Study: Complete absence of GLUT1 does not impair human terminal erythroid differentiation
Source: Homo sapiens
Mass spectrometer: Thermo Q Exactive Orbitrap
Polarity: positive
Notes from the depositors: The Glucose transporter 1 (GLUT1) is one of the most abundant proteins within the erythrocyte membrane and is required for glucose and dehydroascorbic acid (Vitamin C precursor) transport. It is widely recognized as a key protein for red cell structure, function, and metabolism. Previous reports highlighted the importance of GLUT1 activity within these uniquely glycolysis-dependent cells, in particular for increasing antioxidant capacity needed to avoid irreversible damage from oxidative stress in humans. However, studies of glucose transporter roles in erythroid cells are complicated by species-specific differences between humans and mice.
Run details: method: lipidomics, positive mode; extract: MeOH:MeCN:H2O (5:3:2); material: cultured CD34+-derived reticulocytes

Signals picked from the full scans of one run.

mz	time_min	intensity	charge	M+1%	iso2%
241.107	4.42	2.1e4	-	-	-
213.148	4.45	5.0e4	-	-	-
285.170	4.45	3.7e4	-	-	-
218.010	4.45	3.3e4	-	-	-
257.168	4.45	3.3e4	-	-	-
257.139	4.45	3.1e4	-	-	-
346.186	4.45	2.9e4	-	-	-
225.185	4.45	2.8e4	-	-	-
161.132	4.45	2.5e4	-	-	-
213.185	4.45	2.5e4	-	-	-
184.170	4.47	9.2e4	-	-	-
209.201	4.47	8.5e4	-	-	-
137.096	4.47	7.1e4	-	-	-
190.107	4.47	5.9e4	-	-	-
198.149	4.47	5.7e4	-	-	-
702.400	4.47	4.0e4	-	-	-
233.154	4.47	2.6e4	-	-	-
139.039	4.47	2.5e4	-	-	-
140.107	4.47	2.4e4	-	-	-
259.154	4.47	2.1e4	-	-	-
325.201	4.49	4.7e4	-	-	-
416.155	4.49	3.3e4	-	-	-
281.247	4.49	3.3e4	-	-	-
387.180	4.49	3.1e4	-	-	-
194.154	4.49	2.5e4	-	-	-
401.159	4.49	2.3e4	-	-	-
182.118	4.49	2.3e4	-	-	-
419.226	4.51	7.5e4	-	-	-
291.083	4.51	4.0e4	-	-	-
281.175	4.51	3.8e4	-	-	-
177.091	4.51	3.1e4	-	-	-
502.373	4.51	2.6e4	-	-	-
252.131	4.51	2.5e4	-	-	-
320.170	4.51	2.5e4	-	-	-
546.400	4.51	2.4e4	-	-	-
320.207	4.51	2.3e4	-	-	-
138.091	4.53	1.8e5	-	-	-
193.006	4.53	1.3e5	-	-	-
208.118	4.53	7.2e4	-	-	-
288.066	4.53	7.1e4	-	-	-
167.107	4.53	6.0e4	-	-	-
239.128	4.53	5.3e4	-	-	-
221.117	4.53	4.4e4	-	-	-
241.143	4.53	4.4e4	-	-	-
156.138	4.53	4.4e4	-	-	-
243.123	4.53	3.2e4	-	-	-
339.180	4.53	3.0e4	-	-	-
530.982	4.53	2.9e4	-	-	-
254.175	4.53	2.7e4	-	-	-
265.216	4.53	2.5e4	-	-	-
358.220	4.53	2.3e4	-	-	-
212.037	4.56	1.0e5	-	-	-
436.341	4.56	4.2e4	-	-	-
241.180	4.56	2.9e4	-	-	-
229.107	4.56	2.5e4	-	-	-
202.994	4.56	2.3e4	-	-	-
199.180	4.56	2.2e4	-	-	-
420.264	4.58	3.5e4	-	-	-
211.169	4.58	2.2e4	-	-	-
271.051	4.60	1.8e5	-	-	-
204.020	4.60	1.3e5	-	-	-
360.208	4.60	7.4e4	-	-	-
262.150	4.60	6.2e4	-	-	-
198.185	4.60	4.4e4	-	-	-
415.211	4.60	4.1e4	-	-	-
199.096	4.60	4.0e4	-	-	-
304.175	4.60	3.8e4	-	-	-
267.172	4.60	3.7e4	-	-	-
307.190	4.60	3.6e4	-	-	-
277.143	4.60	3.6e4	-	-	-
315.180	4.60	3.0e4	-	-	-
366.976	4.60	2.9e4	-	-	-
309.206	4.60	2.8e4	-	-	-
249.149	4.60	2.5e4	-	-	-
285.206	4.60	2.5e4	-	-	-
170.154	4.62	1.2e5	-	-	-
228.020	4.62	1.1e5	-	-	-
202.092	4.62	1.0e5	-	-	-
225.196	4.62	8.8e4	-	-	-
334.186	4.62	8.0e4	-	-	-
265.143	4.62	6.5e4	-	-	-
195.138	4.62	6.2e4	-	-	-
318.191	4.62	5.3e4	-	-	-
197.117	4.62	5.2e4	-	-	-
230.024	4.62	5.1e4	-	-	-
196.133	4.62	4.6e4	-	-	-
274.165	4.62	4.6e4	-	-	-
284.186	4.62	4.5e4	-	-	-
186.995	4.62	4.5e4	-	-	-
182.190	4.62	3.9e4	-	-	-
212.128	4.62	3.7e4	-	-	-
228.159	4.62	3.6e4	-	-	-
288.253	4.62	3.5e4	-	-	-
448.254	4.62	3.2e4	-	-	-
136.940	4.62	3.0e4	-	-	-
132.143	4.62	3.0e4	-	-	-
245.056	4.62	2.9e4	-	-	-
464.952	4.62	2.8e4	-	-	-
424.363	4.62	2.7e4	-	-	-
257.211	4.62	2.7e4	-	-	-
332.207	4.62	2.6e4	-	-	-
195.186	4.62	2.6e4	-	-	-
252.020	4.62	2.6e4	-	-	-
198.113	4.62	2.5e4	-	-	-
462.161	4.62	2.4e4	-	-	-
434.239	4.62	2.3e4	-	-	-
355.211	4.62	2.2e4	-	-	-
308.186	4.62	2.2e4	-	-	-
300.180	4.62	2.2e4	-	-	-
437.238	4.64	7.1e4	-	-	-
311.185	4.64	4.0e4	-	-	-
470.090	4.64	3.9e4	-	-	-
390.212	4.64	3.2e4	-	-	-
505.083	4.64	2.7e4	-	-	-
151.097	4.64	2.5e4	-	-	-
147.117	4.64	2.4e4	-	-	-
241.107	4.64	2.3e4	-	-	-
263.237	4.64	2.3e4	-	-	-
273.133	4.64	2.3e4	-	-	-
153.055	4.64	2.2e4	-	-	-
231.068	4.66	5.6e4	-	-	-
276.144	4.66	3.5e4	-	-	-
200.128	4.66	3.3e4	-	-	-
272.149	4.66	3.1e4	-	-	-
299.185	4.66	2.8e4	-	-	-
225.148	4.69	4.0e4	-	-	-
302.196	4.69	2.7e4	-	-	-
353.341	4.69	2.4e4	-	-	-
251.128	4.71	1.5e5	-	-	-
151.112	4.71	3.7e4	-	-	-
374.217	4.71	3.5e4	-	-	-
418.246	4.71	3.4e4	-	-	-
473.289	4.71	3.3e4	-	-	-
321.206	4.71	2.6e4	-	-	-
210.113	4.71	2.5e4	-	-	-
396.228	4.73	1.4e5	-	-	-
678.363	4.73	6.6e4	1	54	-
165.091	4.73	4.9e4	-	-	-
248.051	4.73	4.7e4	-	-	-
213.112	4.73	4.3e4	-	-	-
171.065	4.73	3.5e4	-	-	-
281.138	4.73	3.4e4	-	-	-
316.175	4.73	3.2e4	-	-	-
234.134	4.73	2.7e4	-	-	-
241.222	4.73	2.6e4	-	-	-
293.211	4.73	2.0e4	-	-	-
225.209	4.75	1.7e5	-	-	-
211.193	4.75	1.1e5	-	-	-
239.225	4.75	9.0e4	-	-	-
256.184	4.75	8.8e4	-	-	-
153.091	4.75	6.8e4	-	-	-
227.206	4.75	5.8e4	-	-	-
469.092	4.75	5.7e4	-	-	-
435.142	4.75	5.3e4	-	-	-
471.088	4.75	4.3e4	-	-	-
213.191	4.75	4.1e4	-	-	-
326.378	4.75	4.0e4	-	-	-
343.295	4.75	3.6e4	-	-	-
752.400	4.75	2.8e4	-	-	-
236.072	4.77	1.4e5	-	-	-
263.160	4.77	1.3e5	-	-	-
180.102	4.77	9.9e4	-	-	-
255.103	4.77	7.6e4	-	-	-
332.331	4.77	5.7e4	-	-	-
218.070	4.77	4.9e4	-	-	-
451.119	4.77	4.5e4	-	-	-
241.123	4.77	4.5e4	-	-	-
277.285	4.77	4.4e4	-	-	-
244.061	4.77	4.4e4	-	-	-
298.347	4.77	4.3e4	-	-	-
304.300	4.77	4.1e4	-	-	-
164.092	4.77	3.2e4	-	-	-
224.026	4.79	2.0e5	-	-	-
260.117	4.79	1.9e5	-	-	-
181.028	4.79	1.7e5	-	-	-
160.017	4.79	1.7e5	-	-	-
200.096	4.79	1.6e5	-	-	-
180.045	4.79	1.4e5	-	-	-
279.148	4.79	1.4e5	-	-	-
219.127	4.79	1.3e5	-	-	-
221.222	4.79	1.3e5	-	-	-
158.972	4.79	1.3e5	-	-	-
217.111	4.79	1.3e5	-	-	-
206.992	4.79	1.3e5	-	-	-
226.023	4.79	1.1e5	-	-	-
159.033	4.79	1.1e5	-	-	-
260.154	4.79	9.6e4	-	-	-
211.012	4.79	8.2e4	-	-	-
217.012	4.79	7.8e4	-	-	-
179.048	4.79	7.7e4	-	-	-
216.981	4.79	7.4e4	-	-	-
175.064	4.79	7.4e4	-	-	-
236.012	4.79	6.9e4	-	-	-
368.425	4.79	6.7e4	-	-	-
165.051	4.79	6.7e4	-	-	-
263.091	4.79	6.6e4	-	-	-
186.079	4.79	6.5e4	-	-	-
237.063	4.79	6.4e4	-	-	-
215.983	4.79	5.0e4	-	-	-
236.043	4.79	4.1e4	-	-	-
175.955	4.79	4.1e4	-	-	-
222.065	4.79	3.9e4	-	-	-
176.983	4.79	3.1e4	-	-	-
183.010	4.82	2.0e5	-	-	-
175.001	4.82	1.8e5	-	-	-
216.028	4.82	1.6e5	-	-	-
216.053	4.82	1.4e5	-	-	-
182.022	4.82	1.3e5	-	-	-
202.994	4.82	1.2e5	-	-	-
160.007	4.82	1.1e5	-	-	-
193.191	4.82	9.5e4	-	-	-
143.981	4.82	9.2e4	-	-	-
175.985	4.82	8.3e4	-	-	-
142.991	4.82	8.1e4	-	-	-
159.970	4.82	7.9e4	-	-	-
239.978	4.82	7.9e4	-	-	-
380.183	4.82	7.3e4	-	-	-
127.123	4.82	6.4e4	-	-	-
398.194	4.82	5.8e4	-	-	-
129.102	4.82	5.4e4	-	-	-
185.081	4.82	4.8e4	-	-	-
431.387	4.84	1.9e5	-	-	-
231.218	4.84	9.7e4	-	-	-
202.228	4.84	9.7e4	-	-	-
280.954	4.84	7.7e4	-	-	-
145.097	4.84	7.0e4	-	-	-
249.205	4.84	4.8e4	-	-	-
760.584	4.84	4.8e4	-	-	-
758.570	4.84	4.4e4	-	-	-
213.207	4.84	4.2e4	-	-	-
188.176	4.84	3.6e4	-	-	-
414.270	4.84	3.6e4	-	-	-
782.569	4.86	4.7e4	-	-	-
362.957	4.86	3.3e4	-	-	-
421.255	4.86	1.8e4	-	-	-
315.179	4.86	1.5e4	-	-	-
268.998	4.88	1.4e5	-	-	-
265.123	4.88	5.8e4	-	-	-
205.065	4.88	5.1e4	-	-	-
226.988	4.88	4.7e4	-	-	-
231.084	4.88	2.5e4	-	-	-
